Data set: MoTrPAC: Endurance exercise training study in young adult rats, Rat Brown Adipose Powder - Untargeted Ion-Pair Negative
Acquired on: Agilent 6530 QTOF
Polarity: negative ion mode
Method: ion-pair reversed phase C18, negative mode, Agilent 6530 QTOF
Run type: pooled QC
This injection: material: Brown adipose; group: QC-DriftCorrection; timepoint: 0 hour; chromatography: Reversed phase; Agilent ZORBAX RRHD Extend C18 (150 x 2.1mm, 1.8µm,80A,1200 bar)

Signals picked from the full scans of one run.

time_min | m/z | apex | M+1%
4.21 | 400.979 | 2.5e3 | -
4.23 | 431.942 | 2.5e3 | -
4.24 | 511.952 | 4.2e3 | -
4.24 | 498.982 | 3.6e3 | -
4.24 | 314.872 | 2.2e3 | -
4.26 | 529.924 | 4.4e3 | -
4.26 | 347.946 | 4.2e3 | -
4.26 | 410.938 | 3.1e3 | -
4.26 | 201.957 | 2.3e3 | -
4.28 | 141.017 | 9.4e3 | -
4.28 | 381.009 | 6.9e3 | -
4.31 | 199.851 | 2.3e3 | -
4.34 | 229.998 | 4.4e3 | -
4.36 | 231.955 | 6.0e3 | -
4.36 | 480.946 | 2.3e3 | -
4.36 | 440.065 | 2.2e3 | -
4.36 | 458.034 | 2.2e3 | -
4.38 | 287.049 | 9.4e3 | 16
4.38 | 317.980 | 7.1e3 | -
4.38 | 436.053 | 5.7e3 | 27
4.38 | 320.988 | 4.0e3 | -
4.38 | 115.921 | 3.5e3 | -
4.38 | 244.962 | 2.6e3 | -
4.38 | 309.031 | 2.5e3 | -
4.38 | 143.975 | 2.5e3 | -
4.38 | 200.973 | 2.4e3 | -
4.38 | 146.938 | 2.2e3 | -
4.39 | 303.015 | 7.5e3 | -
4.39 | 247.972 | 2.8e3 | -
4.39 | 386.987 | 2.7e3 | -
4.39 | 442.069 | 2.6e3 | -
4.39 | 473.000 | 2.5e3 | -
4.39 | 325.002 | 2.4e3 | -
4.39 | 304.983 | 2.3e3 | -
4.44 | 266.946 | 8.2e3 | -
4.46 | 335.049 | 5.5e3 | 14
4.46 | 282.941 | 2.7e3 | -
4.46 | 166.012 | 2.3e3 | -
4.48 | 165.005 | 9.8e3 | -
4.49 | 197.032 | 8.2e3 | -
4.49 | 342.983 | 2.6e3 | -
4.53 | 340.999 | 2.7e3 | -
4.54 | 296.899 | 2.2e3 | -
4.58 | 429.949 | 4.2e3 | -
4.59 | 365.135 | 4.5e3 | 23
4.59 | 456.996 | 3.0e3 | -
4.61 | 474.968 | 4.1e3 | 24
4.61 | 511.951 | 3.5e3 | -
4.63 | 299.006 | 7.4e3 | -
4.63 | 374.992 | 5.1e3 | -
4.63 | 516.955 | 3.5e3 | -
4.63 | 463.012 | 3.1e3 | -
4.63 | 556.972 | 3.1e3 | -
4.63 | 423.001 | 3.1e3 | -
4.63 | 416.979 | 2.7e3 | -
4.63 | 576.939 | 2.4e3 | -
4.63 | 574.948 | 2.4e3 | -
4.63 | 400.978 | 2.3e3 | -
4.64 | 480.984 | 3.8e3 | -
4.64 | 498.984 | 2.6e3 | -
4.64 | 492.942 | 2.5e3 | -
4.66 | 381.009 | 5.4e3 | -
4.66 | 392.965 | 4.5e3 | -
4.66 | 531.918 | 2.4e3 | -
4.71 | 280.013 | 2.9e3 | -
4.71 | 634.974 | 2.3e3 | -
4.73 | 422.036 | 5.0e3 | 34
4.73 | 498.020 | 3.9e3 | -
4.74 | 322.060 | 1.1e4 | 19
4.74 | 351.132 | 1.1e4 | 16
4.74 | 404.064 | 7.2e3 | -
4.74 | 427.118 | 6.3e3 | 23
4.74 | 509.121 | 5.3e3 | 24
4.74 | 445.091 | 5.1e3 | 37
4.74 | 504.040 | 4.6e3 | -
4.74 | 500.002 | 4.4e3 | -
4.74 | 419.029 | 3.7e3 | -
4.74 | 532.177 | 3.6e3 | -
4.74 | 527.094 | 3.5e3 | 51
4.74 | 394.947 | 3.4e3 | -
4.74 | 173.102 | 3.2e3 | -
4.74 | 360.162 | 3.1e3 | -
4.74 | 337.927 | 3.1e3 | -
4.74 | 451.113 | 3.0e3 | -
4.74 | 482.993 | 2.7e3 | -
4.74 | 524.086 | 2.7e3 | -
4.74 | 503.007 | 2.6e3 | -
4.74 | 480.050 | 2.5e3 | -
4.74 | 485.031 | 2.5e3 | -
4.74 | 502.104 | 2.3e3 | -
4.74 | 377.937 | 2.2e3 | -
4.76 | 337.026 | 1.1e4 | 34
4.76 | 442.083 | 8.3e3 | 39
4.76 | 340.033 | 6.3e3 | -
4.76 | 372.992 | 3.6e3 | -
4.76 | 486.066 | 2.7e3 | -
4.76 | 342.029 | 2.7e3 | -
4.76 | 580.022 | 2.7e3 | -
4.76 | 609.097 | 2.7e3 | -
4.76 | 552.975 | 2.7e3 | -
4.76 | 577.017 | 2.6e3 | 53
4.76 | 328.077 | 2.5e3 | -
4.76 | 501.019 | 2.3e3 | -
4.76 | 614.179 | 2.3e3 | -
4.76 | 303.989 | 2.3e3 | -
4.76 | 297.010 | 2.2e3 | -
4.76 | 586.043 | 2.2e3 | -
4.78 | 246.075 | 9.3e3 | -
4.78 | 173.962 | 3.0e3 | -
4.78 | 446.051 | 2.5e3 | -
4.78 | 582.015 | 2.3e3 | -
4.78 | 662.028 | 2.3e3 | -
4.83 | 394.956 | 2.4e3 | -
4.84 | 574.947 | 2.5e3 | -
4.92 | 199.851 | 2.3e3 | -
4.94 | 141.017 | 9.5e3 | -
4.96 | 447.922 | 5.8e3 | -
4.96 | 118.925 | 3.9e3 | -
4.96 | 556.970 | 3.0e3 | -
4.96 | 611.926 | 2.3e3 | -
4.97 | 605.909 | 2.4e3 | -
4.99 | 412.933 | 2.6e3 | -
5.01 | 516.956 | 3.4e3 | -
5.01 | 368.924 | 2.3e3 | -
5.02 | 569.103 | 1.1e4 | 22
5.02 | 645.090 | 5.4e3 | 25
5.02 | 997.188 | 3.8e3 | 47
5.02 | 660.054 | 3.5e3 | 33
5.04 | 975.207 | 6.9e3 | 38
5.04 | 603.041 | 3.3e3 | -
5.06 | 365.919 | 8.2e3 | 21
5.06 | 383.114 | 5.7e3 | -
5.07 | 627.017 | 3.2e3 | 38
5.07 | 410.939 | 3.1e3 | -
5.07 | 334.977 | 2.8e3 | -
5.07 | 492.942 | 2.7e3 | -
5.07 | 491.964 | 2.4e3 | -
5.07 | 585.071 | 2.3e3 | -
5.09 | 529.925 | 4.6e3 | -
5.11 | 416.980 | 2.9e3 | -
5.11 | 492.949 | 2.5e3 | -
5.12 | 232.870 | 3.7e3 | -
5.12 | 331.980 | 2.6e3 | -
5.14 | 498.984 | 2.8e3 | -
5.14 | 531.921 | 2.5e3 | -
5.16 | 422.998 | 2.8e3 | -
5.21 | 517.141 | 2.4e3 | -
5.22 | 434.951 | 3.1e3 | -
5.24 | 398.982 | 5.0e3 | -
5.24 | 463.023 | 3.4e3 | 35
5.24 | 373.991 | 2.5e3 | -
5.26 | 447.061 | 5.1e3 | 37
5.26 | 525.005 | 3.8e3 | 49
5.26 | 289.883 | 2.7e3 | -
5.27 | 236.972 | 5.4e3 | -
5.32 | 124.007 | 2.6e3 | -
5.34 | 467.035 | 9.7e3 | 19
5.34 | 549.037 | 4.0e3 | -
5.34 | 579.973 | 2.8e3 | -
5.34 | 566.959 | 2.7e3 | -
5.34 | 494.937 | 2.5e3 | -
5.34 | 625.024 | 2.5e3 | -
5.34 | 353.963 | 2.3e3 | -
5.36 | 544.980 | 8.4e3 | 28
5.36 | 891.114 | 5.9e3 | 34
5.36 | 251.974 | 3.9e3 | -
5.36 | 913.096 | 2.9e3 | -
5.37 | 543.021 | 5.8e3 | 20
5.37 | 557.985 | 3.7e3 | 54
5.37 | 367.915 | 3.2e3 | -
5.37 | 560.994 | 3.1e3 | -
5.37 | 455.994 | 2.9e3 | -
5.39 | 679.194 | 1.1e4 | 26
5.39 | 249.978 | 7.7e3 | -
5.39 | 347.946 | 5.0e3 | -
5.39 | 449.918 | 2.8e3 | -
5.39 | 340.994 | 2.8e3 | -
5.41 | 779.120 | 3.8e3 | -
5.42 | 267.935 | 5.6e3 | -
5.42 | 432.983 | 5.5e3 | -
5.42 | 415.062 | 5.1e3 | -
5.42 | 491.964 | 2.7e3 | -
5.42 | 388.979 | 2.7e3 | -
5.42 | 491.048 | 2.7e3 | -
5.42 | 415.980 | 2.6e3 | -
5.47 | 247.962 | 4.1e3 | -
5.47 | 323.979 | 3.3e3 | -
5.47 | 332.974 | 3.2e3 | -
5.47 | 345.960 | 2.9e3 | -
5.47 | 329.968 | 2.4e3 | -
5.49 | 293.048 | 7.9e3 | -
5.49 | 241.012 | 5.7e3 | -
5.49 | 293.018 | 5.5e3 | -
5.49 | 250.973 | 4.4e3 | -
5.49 | 195.051 | 3.6e3 | -
5.49 | 369.035 | 3.0e3 | -
5.49 | 399.031 | 2.8e3 | -
5.49 | 326.986 | 2.6e3 | -
5.49 | 232.995 | 2.5e3 | -
5.49 | 423.925 | 2.5e3 | -
5.51 | 247.965 | 5.7e3 | -
5.51 | 375.022 | 4.5e3 | -
5.51 | 447.927 | 3.1e3 | -
5.57 | 841.247 | 5.3e3 | -
5.57 | 546.162 | 2.7e3 | -
5.57 | 362.290 | 2.7e3 | -
5.59 | 431.027 | 5.9e3 | -
5.59 | 371.007 | 5.8e3 | -
5.59 | 431.054 | 5.7e3 | -
5.59 | 467.974 | 4.6e3 | -
5.59 | 453.010 | 4.6e3 | -
5.59 | 403.982 | 3.9e3 | -
5.59 | 544.146 | 3.9e3 | 32
5.59 | 461.987 | 3.8e3 | -
5.59 | 437.044 | 3.2e3 | -
5.59 | 603.003 | 2.7e3 | -
5.59 | 241.083 | 2.5e3 | -
5.59 | 668.989 | 2.4e3 | -
5.59 | 543.961 | 2.4e3 | -
5.59 | 896.023 | 2.3e3 | -
5.59 | 481.959 | 2.3e3 | -
5.61 | 388.979 | 9.7e3 | 17
5.61 | 599.996 | 8.1e3 | 35
5.61 | 445.992 | 7.8e3 | 17
5.61 | 385.971 | 5.2e3 | -
5.61 | 645.051 | 5.0e3 | -
5.61 | 433.177 | 4.9e3 | -
5.61 | 386.979 | 3.9e3 | -
5.61 | 865.093 | 3.8e3 | -
5.61 | 621.976 | 3.4e3 | -
5.61 | 504.935 | 3.1e3 | -
5.61 | 410.956 | 3.0e3 | -
5.61 | 443.891 | 2.5e3 | -
5.61 | 859.076 | 2.5e3 | -
5.61 | 363.921 | 2.4e3 | -
5.61 | 391.168 | 2.3e3 | -
5.61 | 549.975 | 2.3e3 | -
5.61 | 651.069 | 2.3e3 | -
5.61 | 832.208 | 2.3e3 | -
5.62 | 560.178 | 6.6e3 | -
5.62 | 473.002 | 5.8e3 | -
5.62 | 102.976 | 5.0e3 | -
5.62 | 412.955 | 3.5e3 | -
5.62 | 576.174 | 3.4e3 | -
5.62 | 201.958 | 3.4e3 | -
5.62 | 214.989 | 3.3e3 | -
5.62 | 442.074 | 3.2e3 | -
5.62 | 485.032 | 3.1e3 | -
5.62 | 470.981 | 2.5e3 | -
5.62 | 292.992 | 2.4e3 | -
5.64 | 558.162 | 4.1e3 | -
5.64 | 465.065 | 2.9e3 | -
5.66 | 232.976 | 6.8e3 | -
5.66 | 189.957 | 4.3e3 | -
5.66 | 390.979 | 4.0e3 | -
5.66 | 422.932 | 4.0e3 | -
5.66 | 258.864 | 2.6e3 | -
5.67 | 517.969 | 2.6e3 | -
5.67 | 146.046 | 2.2e3 | -
5.69 | 288.951 | 3.8e3 | -
5.69 | 479.916 | 3.7e3 | -
5.69 | 239.034 | 2.9e3 | -
5.69 | 286.949 | 2.6e3 | -
5.69 | 611.920 | 2.3e3 | -
5.69 | 615.889 | 2.3e3 | -
5.69 | 368.951 | 2.2e3 | -
5.71 | 417.948 | 1.1e4 | -
5.71 | 132.924 | 1.0e4 | 18
5.71 | 303.953 | 8.5e3 | 28
5.71 | 399.939 | 6.9e3 | -
5.71 | 342.924 | 4.1e3 | -
5.71 | 270.978 | 3.9e3 | -
5.71 | 648.199 | 3.8e3 | -
5.71 | 424.928 | 3.6e3 | -
5.71 | 450.970 | 3.1e3 | -
5.71 | 202.929 | 2.8e3 | -
5.71 | 404.941 | 2.7e3 | -
5.71 | 377.987 | 2.4e3 | -
5.71 | 337.015 | 2.3e3 | -
5.71 | 477.915 | 2.3e3 | -
5.71 | 290.946 | 2.2e3 | -
5.72 | 449.974 | 9.1e3 | -
5.72 | 363.973 | 8.7e3 | -
5.72 | 595.938 | 7.3e3 | -
5.72 | 115.921 | 5.8e3 | -
5.72 | 369.008 | 5.6e3 | -
5.72 | 175.024 | 5.3e3 | -
5.72 | 100.934 | 5.1e3 | -
5.72 | 324.093 | 5.0e3 | -
5.72 | 111.009 | 4.9e3 | -
5.72 | 330.999 | 4.8e3 | -
5.72 | 145.014 | 4.7e3 | -
5.72 | 317.969 | 4.4e3 | -
5.72 | 445.978 | 4.2e3 | 31
5.72 | 593.949 | 3.9e3 | -
5.72 | 499.952 | 3.9e3 | -
5.72 | 451.010 | 3.8e3 | -
5.72 | 365.036 | 3.8e3 | -
5.72 | 57.035 | 3.7e3 | -
5.72 | 384.973 | 3.4e3 | -
5.72 | 521.961 | 3.3e3 | -
5.72 | 370.954 | 3.3e3 | -
5.72 | 444.994 | 3.0e3 | -
5.72 | 575.938 | 2.6e3 | 53
5.72 | 251.017 | 2.3e3 | -
5.72 | 466.976 | 2.3e3 | -
5.72 | 527.000 | 2.3e3 | -
5.72 | 327.056 | 2.3e3 | -
5.74 | 99.009 | 1.1e4 | -
5.74 | 112.988 | 1.1e4 | -
5.74 | 689.018 | 5.3e3 | -
5.74 | 525.044 | 5.1e3 | 33
5.74 | 308.988 | 3.9e3 | -
5.74 | 124.007 | 3.8e3 | -
5.74 | 181.011 | 3.3e3 | -
5.74 | 85.030 | 3.2e3 | -
5.74 | 677.937 | 2.8e3 | -
5.74 | 189.004 | 2.7e3 | -
5.74 | 255.011 | 2.7e3 | -
5.76 | 496.025 | 1.1e4 | 21
5.76 | 380.030 | 1.0e4 | -
5.76 | 593.031 | 5.3e3 | 30
5.76 | 575.020 | 4.8e3 | -
5.76 | 397.032 | 3.8e3 | -
5.76 | 669.017 | 3.5e3 | -
5.76 | 462.033 | 3.3e3 | -
5.76 | 413.002 | 3.3e3 | -
5.76 | 591.103 | 2.8e3 | -
5.76 | 107.037 | 2.8e3 | -
5.76 | 352.980 | 2.6e3 | -
5.76 | 578.027 | 2.5e3 | -
5.76 | 509.033 | 2.5e3 | -
5.76 | 516.006 | 2.3e3 | -
5.77 | 141.017 | 9.5e3 | -
5.77 | 302.066 | 8.6e3 | 20
5.77 | 399.028 | 7.5e3 | -
5.77 | 475.010 | 7.2e3 | 26
5.77 | 589.105 | 7.1e3 | -
5.77 | 521.045 | 5.7e3 | 30
5.77 | 481.948 | 5.6e3 | 29
5.77 | 312.095 | 5.3e3 | -
5.77 | 349.013 | 4.8e3 | 30
5.77 | 366.015 | 4.2e3 | -
5.77 | 434.989 | 3.7e3 | -
5.77 | 117.929 | 3.2e3 | -
5.77 | 668.102 | 3.0e3 | -
5.77 | 359.012 | 2.8e3 | -
5.77 | 597.032 | 2.5e3 | -
5.77 | 385.023 | 2.2e3 | -
5.79 | 557.010 | 3.6e3 | -
5.79 | 464.033 | 3.2e3 | -
5.79 | 471.106 | 2.8e3 | -
5.79 | 481.031 | 2.5e3 | -
5.79 | 591.964 | 2.3e3 | -
5.79 | 131.945 | 2.3e3 | -
5.86 | 263.994 | 3.2e3 | -
5.87 | 234.977 | 7.9e3 | -
5.87 | 119.036 | 4.3e3 | -
5.89 | 102.976 | 5.4e3 | -
5.89 | 308.958 | 3.2e3 | -
5.89 | 321.964 | 3.0e3 | -
5.89 | 103.921 | 2.9e3 | -
5.89 | 391.971 | 2.3e3 | -
5.91 | 500.126 | 4.9e3 | -
5.91 | 228.945 | 3.7e3 | -
5.91 | 362.292 | 2.5e3 | -
5.92 | 483.981 | 6.8e3 | -
5.92 | 344.969 | 4.8e3 | -
5.92 | 554.149 | 3.2e3 | -
5.92 | 290.947 | 3.0e3 | -
5.92 | 591.178 | 2.6e3 | -
5.94 | 447.960 | 1.1e4 | -
5.94 | 787.840 | 8.7e3 | -
5.94 | 401.059 | 8.1e3 | -
5.94 | 419.070 | 7.2e3 | -
5.94 | 406.077 | 6.4e3 | -
5.94 | 759.725 | 6.2e3 | -
5.94 | 857.701 | 5.4e3 | -
5.94 | 383.048 | 5.0e3 | 16
5.94 | 185.014 | 3.8e3 | -
5.94 | 378.110 | 3.4e3 | -
5.94 | 437.071 | 2.8e3 | -
5.94 | 491.093 | 2.2e3 | -
5.96 | 582.069 | 1.1e4 | 23
5.96 | 888.629 | 8.0e3 | -
5.96 | 163.026 | 6.8e3 | -
5.96 | 57.036 | 5.2e3 | -
5.96 | 790.655 | 4.9e3 | -
5.96 | 462.980 | 4.7e3 | -
5.96 | 396.001 | 4.6e3 | -
5.96 | 560.956 | 4.5e3 | -
5.96 | 737.742 | 4.2e3 | -
5.96 | 296.009 | 3.4e3 | -
5.96 | 307.008 | 3.4e3 | -
5.96 | 103.005 | 3.3e3 | -
5.96 | 300.023 | 2.9e3 | -
5.96 | 674.897 | 2.6e3 | -
5.96 | 590.127 | 2.6e3 | -
5.97 | 618.162 | 6.5e3 | 19
5.97 | 586.855 | 6.2e3 | -
